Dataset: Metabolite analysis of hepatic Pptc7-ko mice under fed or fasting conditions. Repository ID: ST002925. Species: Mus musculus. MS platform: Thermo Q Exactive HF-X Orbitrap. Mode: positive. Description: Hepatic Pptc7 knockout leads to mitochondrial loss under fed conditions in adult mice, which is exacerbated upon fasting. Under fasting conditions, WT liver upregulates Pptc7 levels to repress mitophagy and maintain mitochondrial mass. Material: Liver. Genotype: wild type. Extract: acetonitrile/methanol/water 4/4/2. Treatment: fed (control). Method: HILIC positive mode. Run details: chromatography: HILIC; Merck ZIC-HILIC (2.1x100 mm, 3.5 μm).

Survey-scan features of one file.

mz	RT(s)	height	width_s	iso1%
188.1646	433	5.2e5	6	-
112.1123	433	5.0e5	12	-
313.2846	433	4.8e5	10	-
234.1522	433	4.8e5	8	-
230.1862	433	4.6e5	5	-
793.0545	433	4.5e5	4	-
893.5591	433	4.4e5	6	-
364.2691	433	4.2e5	4	-
97.0765	433	3.6e5	11	-
334.2949	433	3.4e5	10	-
202.2165	433	3.3e5	6	-
265.1579	433	3.2e5	6	-
480.3084	433	3.1e5	12	-
825.5603	433	3.0e5	4	-
478.2929	433	2.8e5	11	-
233.0709	433	2.6e5	5	-
849.5588	433	2.5e5	3	-
817.5556	433	2.5e5	3	-
158.1539	434	2.7e6	9	13
376.2591	434	1.1e6	16	34
306.2636	434	9.6e5	9	22
146.1539	434	8.5e5	5	-
454.2926	434	8.1e5	14	-
889.5277	434	7.5e5	5	64
262.1912	434	6.7e5	14	-
701.4104	434	5.5e5	11	42
180.1053	434	4.7e5	6	-
914.5336	434	4.5e5	5	62
172.1332	434	4.0e5	8	-
482.3239	434	3.9e5	12	-
169.1335	434	3.5e5	10	-
154.0974	434	3.4e5	5	-
176.1281	434	2.9e5	8	-
204.1052	434	2.9e5	6	-
346.3313	434	2.6e5	10	-
260.2219	434	2.5e5	10	-
220.1906	434	2.5e5	8	-
124.0871	434	2.1e6	8	8
130.0863	434	1.9e6	8	7
238.1648	434	5.5e5	9	-
148.1120	434	5.3e5	8	-
104.0710	434	3.5e5	10	-
74.0606	434	3.4e5	11	-
117.1106	434	3.0e5	9	-
453.1674	434	2.8e5	10	-
184.1445	434	2.6e5	8	-
104.1074	435	2.1e6	7	-
165.1386	435	1.6e6	7	13
132.1020	435	1.3e6	8	-
441.3319	435	1.0e6	9	29
143.1179	435	9.6e5	7	-
572.4270	435	8.0e5	8	30
184.1332	435	7.3e5	7	-
288.2894	435	5.9e5	10	-
502.2783	435	5.7e5	8	-
221.1697	435	5.6e5	7	-
448.3418	435	5.2e5	9	-
155.1178	435	4.5e5	10	-
127.0867	435	3.7e5	8	-
437.1933	435	3.2e5	9	-
166.1338	435	3.2e5	10	-
148.0967	435	3.2e5	10	-
114.0916	435	3.1e5	10	-
163.1229	435	2.7e5	9	-
113.1076	435	2.5e5	12	-
120.0810	435	2.9e6	8	10
172.1154	435	2.0e6	10	10
751.5256	435	1.9e6	8	-
89.0795	435	1.1e6	11	-
586.4422	435	5.6e5	6	-
86.0606	435	4.8e5	8	-
192.9443	435	4.0e5	8	-
197.1648	435	3.9e5	9	-
101.0714	435	3.9e5	10	-
275.2773	435	3.5e5	10	-
88.0511	435	3.3e5	6	-
950.5059	435	2.7e5	5	-
136.9402	435	2.7e5	38	-
106.0866	436	4.2e5	10	-
173.0977	436	4.1e5	7	-
290.2687	436	3.1e5	9	-
85.0766	436	2.9e5	11	-
107.9671	437	1.8e6	5	-
177.1386	437	8.8e5	11	-
164.0561	437	4.3e5	10	-
189.9699	437	2.8e5	7	-
750.5220	437	3.2e6	9	-
111.0920	437	1.7e6	11	-
74.0971	437	1.5e6	15	-
148.9934	437	1.3e6	8	-
119.1262	437	6.1e5	9	-
253.2385	437	5.8e5	7	-
205.1546	437	5.6e5	12	-
878.5686	437	5.1e5	3	58
196.1443	437	4.9e5	4	-
177.1233	437	3.7e5	9	-
289.2483	437	3.6e5	12	-
586.9438	437	3.1e5	6	-
261.2172	437	2.7e5	7	-
277.9219	437	2.5e5	7	-
545.4084	437	2.5e5	8	-
156.1131	438	1.4e6	7	-
260.1468	438	8.4e5	8	-
206.1209	438	7.9e5	7	-
115.0868	438	7.2e5	8	-
236.1756	438	7.1e5	8	-
137.1073	438	6.5e5	10	-
256.2224	438	5.5e5	9	-
194.1650	438	5.2e5	8	-
123.9409	438	5.1e5	9	-
151.1229	438	4.9e5	10	-
170.1287	438	4.9e5	7	-
180.1493	438	4.2e5	10	-
344.0983	438	4.2e5	8	-
110.0967	438	4.0e5	9	-
212.1181	438	3.5e5	12	-
267.0085	438	3.3e5	5	-
99.0809	438	3.2e5	9	-
473.2648	438	3.0e5	6	-
534.3040	438	2.9e5	9	-
87.0922	438	2.7e5	8	-
139.1230	438	2.7e5	9	-
90.0918	438	2.5e5	11	-
721.5069	438	1.3e6	7	47
876.5509	438	6.4e5	3	54
170.9698	438	4.7e5	7	-
234.1964	438	2.5e5	6	-
202.9736	438	2.4e5	6	-
426.3575	439	3.3e6	6	27
178.0320	439	7.9e5	6	-
301.0756	439	3.8e5	6	-
160.1080	439	2.5e5	12	-
424.3418	440	2.3e6	5	27
428.3741	440	4.4e5	6	26
131.1179	440	3.8e5	13	-
939.5432	440	3.6e5	2	-
882.5957	440	3.1e5	2	-
463.3275	440	2.7e5	8	-
860.6152	440	1.5e6	3	52
870.5415	440	1.2e6	3	56
862.6295	440	9.1e5	4	57
790.5727	440	5.9e5	4	-
848.6134	440	5.3e5	2	-
401.3452	440	4.8e5	13	-
884.6140	440	2.5e5	3	-
820.5829	441	3.4e6	4	51
852.5503	441	2.1e6	3	61
818.5646	441	1.6e6	4	72
838.6294	441	1.6e6	4	42
872.5560	441	1.6e6	3	49
848.5547	441	1.3e6	4	47
913.5285	441	9.9e5	4	-
842.5630	441	8.7e5	3	46
766.5731	441	8.1e5	3	-
910.5516	441	7.9e5	5	47
818.6053	441	6.7e5	4	48
824.6165	441	6.6e5	4	65
102.0342	441	5.7e5	9	-
794.6046	441	1.4e6	4	52
826.5342	441	1.4e6	4	53
831.0663	441	7.7e5	3	-
829.0525	441	5.0e5	2	-
904.5355	441	4.4e5	4	-
423.2632	441	3.9e5	4	-
792.5888	442	7.1e5	4	53
864.6218	442	6.4e5	4	-
796.5830	442	2.8e6	4	44
816.5488	442	7.9e5	3	102
410.7614	442	4.6e5	2	-
166.0547	442	2.5e5	4	-
792.5528	443	2.0e6	4	74
768.5895	443	1.1e6	3	55
806.0583	443	7.7e5	2	-
840.6182	443	5.2e5	4	-
768.5530	444	1.6e6	4	-
798.5988	444	9.9e5	3	-
818.5072	444	6.4e5	3	-
886.5510	444	5.5e5	5	70
880.5370	444	5.3e5	5	-
793.0529	444	5.1e5	4	-
776.5212	444	3.2e5	3	-
822.5373	444	2.2e6	3	-
824.5545	444	2.0e6	2	46
335.2689	444	1.7e6	8	24
794.5660	444	1.6e6	5	57
800.6164	444	1.4e6	3	52
795.0656	444	6.8e5	3	135
888.5606	444	6.7e5	5	47
770.5684	445	3.2e6	4	39
791.5519	445	4.0e5	4	-
801.5444	445	3.7e5	5	-
184.0732	445	2.4e6	6	-
794.5080	445	7.4e5	4	43
763.7118	445	6.6e5	4	-
779.0506	445	5.0e5	2	-
856.5384	446	1.4e6	4	56
769.5571	446	1.2e6	6	93
875.5074	446	1.1e6	4	40
398.7617	446	1.1e6	4	57
746.6054	446	1.0e6	3	41
777.5408	446	8.9e5	3	107
840.5612	446	8.8e5	4	66
89.0796	446	8.3e5	5	-
788.5371	446	5.5e5	2	72
771.0631	446	5.3e5	3	-
878.5237	446	4.3e5	4	-
746.5677	447	2.8e6	3	47
862.5536	447	2.1e6	4	66
816.6212	447	1.7e6	3	50
781.0529	447	1.6e6	4	56
180.1495	447	2.5e5	13	-
865.5279	447	1.9e6	4	52
167.0484	447	1.3e6	40	-
752.5210	447	1.1e6	4	42
344.0982	447	8.4e5	2	-
766.5344	447	7.7e5	3	74
770.5090	447	6.0e5	2	-
750.5227	447	5.5e5	5	57
881.5016	447	5.1e5	2	-
957.5130	447	5.0e5	4	-
139.0179	447	4.6e5	23	-
938.5400	447	4.6e5	5	77
202.9941	447	3.8e5	11	-
206.0774	448	1.6e6	39	10
398.3263	448	1.5e6	13	26
241.0255	448	9.7e5	14	9
372.3107	448	8.3e5	11	-
370.2951	448	6.0e5	11	-
297.9910	448	3.7e5	17	-
357.9879	448	3.6e5	9	-
396.3109	448	3.5e5	12	-
720.5906	448	3.3e5	2	-
183.0615	448	3.2e5	14	-
262.9815	449	3.2e6	17	-
200.9966	449	2.6e6	13	-
836.5436	449	2.3e6	7	58
140.0018	449	2.2e6	37	-
281.9519	449	2.0e6	11	-
400.3420	449	2.0e6	13	-
685.4356	449	1.8e6	12	55
247.0039	449	1.4e6	17	-
812.5438	449	1.3e6	9	55
706.5374	449	1.2e6	3	50
363.9549	449	1.1e6	12	-
100.1125	449	1.1e6	5	-
240.9755	449	1.0e6	11	-
701.4095	449	7.6e5	6	36
280.9541	449	7.5e5	14	-
225.0294	449	7.1e5	21	-
158.9723	449	7.0e5	12	-
329.0069	449	6.2e5	17	-
382.2950	449	5.5e5	7	-
720.5534	449	4.9e5	2	-
185.0213	449	4.9e5	25	-
420.9704	449	4.9e5	17	-
834.5275	449	4.6e5	8	45
422.3254	449	4.5e5	6	-
379.9940	449	4.5e5	12	-
437.1933	449	4.2e5	21	31
297.9259	449	4.2e5	9	-
362.9570	449	4.1e5	9	-
728.5210	449	3.8e5	2	-
453.1672	449	3.8e5	19	29
323.0399	449	3.7e5	10	-
124.0243	449	3.7e5	34	-
338.9674	449	3.5e5	17	-
240.0276	449	3.5e5	13	-
404.9932	449	3.4e5	10	-
858.5227	449	3.3e5	7	-
398.9646	449	3.2e5	9	-
726.4631	449	3.0e5	6	-
379.9289	449	2.9e5	9	-
439.9411	449	2.8e5	7	-
140.9857	449	2.6e5	22	-
322.9786	449	2.5e5	9	-
218.2114	449	2.5e5	27	-
260.2220	449	2.5e5	3	-
316.9615	449	2.4e5	6	-
339.0175	449	3.7e5	14	-
322.1681	449	2.4e5	2	-
170.1287	450	4.0e5	12	-
723.5131	450	1.1e6	11	22
808.5134	450	1.0e6	8	49
784.5143	450	4.7e5	7	-
278.9553	450	4.1e5	17	-
184.0029	450	3.9e5	29	-
262.2376	450	3.6e5	4	-
360.9582	450	2.6e5	17	-
344.9843	451	1.8e6	17	-
180.9783	451	8.6e5	19	-
304.0079	451	7.6e5	17	-
120.9664	451	7.4e5	20	-
426.9875	451	7.1e5	17	-
398.2413	451	4.9e5	21	-
205.1084	451	4.3e5	3	-
223.0082	451	3.4e5	19	-
216.1593	451	3.3e5	4	-
445.9580	451	3.1e5	9	-
502.9737	451	2.7e5	11	-
508.9906	451	2.4e5	16	-
104.1074	452	2.4e6	12	-
144.9822	452	1.8e6	25	-
116.0709	452	1.6e6	6	-
266.1242	452	1.0e6	4	12
190.1801	452	3.1e5	7	-
258.1700	453	6.6e5	3	-
298.1141	453	3.5e5	3	-
342.2638	453	1.5e6	3	21
139.1230	453	4.1e5	55	-
174.0914	453	2.8e5	8	-
275.1965	453	2.7e5	4	-
265.1579	454	5.2e5	3	-
100.0874	454	5.0e5	14	-
289.2121	455	5.6e5	8	-
115.1233	455	4.3e5	23	-
278.1784	455	3.3e5	3	-
481.2256	456	7.7e5	3	-
174.0387	456	3.6e5	6	-
227.0769	457	2.1e6	3	8
152.0567	457	6.0e5	7	-
132.0478	457	4.8e5	4	-
162.1489	457	3.7e5	5	-
134.1176	458	1.7e6	13	-
124.0871	458	8.0e5	16	-
155.1179	458	4.5e5	4	-
262.2376	458	3.4e5	4	-
243.1161	458	2.7e5	3	-
167.1179	458	8.1e5	7	-
247.1665	458	7.3e5	25	-
162.0087	458	6.1e5	15	-
150.0914	458	4.5e5	6	-
187.9987	458	3.6e5	18	-
725.5563	458	2.4e5	12	-
198.0584	459	7.2e5	6	-
149.0185	460	2.1e6	7	6
703.5746	460	1.2e6	13	44
231.0215	460	5.4e5	6	-
164.0068	460	2.8e5	14	-
313.0245	460	2.6e5	5	-
202.9692	460	1.2e6	19	-
179.0352	460	1.2e6	14	-
249.0944	460	7.6e5	7	-
143.1179	460	5.7e5	17	-
271.9727	460	5.2e5	15	-
434.3124	460	5.1e5	16	26
189.9698	460	4.9e5	18	-
196.1444	460	4.0e5	7	-
123.9409	460	3.3e5	32	-
307.0074	460	3.2e5	6	-
366.9753	460	2.8e5	18	-
266.0310	460	2.7e5	7	-
192.9444	460	2.6e5	28	-
112.0872	461	2.1e6	8	7
107.9672	461	1.3e6	25	-
148.9934	461	8.7e5	32	-
206.0274	461	5.2e5	19	-
249.1808	461	4.8e5	4	-
88.1126	461	2.5e5	10	-
586.4424	462	3.2e6	7	72
284.9722	462	1.2e6	18	-
111.0920	462	1.2e6	3	-
351.0013	462	1.1e6	15	9
531.4133	462	1.1e6	4	28
680.4800	462	8.5e5	35	47
356.2793	462	6.5e5	6	22
433.0044	462	4.1e5	14	-
267.9678	462	3.6e5	12	-
228.0219	462	3.5e5	18	-
598.3646	462	3.3e5	5	-
254.9526	462	3.0e5	4	-
269.9660	462	2.8e5	14	-
687.4401	462	2.6e5	8	-
515.0078	462	2.6e5	7	-
255.4825	462	2.5e5	7	-
820.6000	463	5.5e5	5	58
454.3892	463	3.3e5	2	-
449.3448	463	2.8e5	5	-
655.3508	463	2.7e5	8	61
159.1511	463	2.5e5	5	-
123.1170	464	3.3e5	5	-
87.0922	464	3.8e5	6	-
452.3731	464	3.1e5	4	-
253.2386	464	2.5e5	10	-
145.0972	465	5.5e5	4	-
374.9948	465	3.9e5	4	-
473.2645	465	2.5e6	9	28
428.3751	465	1.5e6	2	24
217.0059	465	1.0e6	10	-
448.3410	465	9.1e5	5	-
292.9919	465	6.8e5	4	-
236.0379	465	6.6e5	11	-
266.0745	465	6.5e5	7	-
323.0024	465	5.7e5	8	-
446.3253	465	5.5e5	4	28
672.4083	465	4.7e5	8	75
478.2926	465	4.4e5	5	-
225.2073	465	4.1e5	30	-
302.1456	465	3.6e5	5	-
450.3577	465	3.5e5	4	-
212.1181	465	3.3e5	47	-
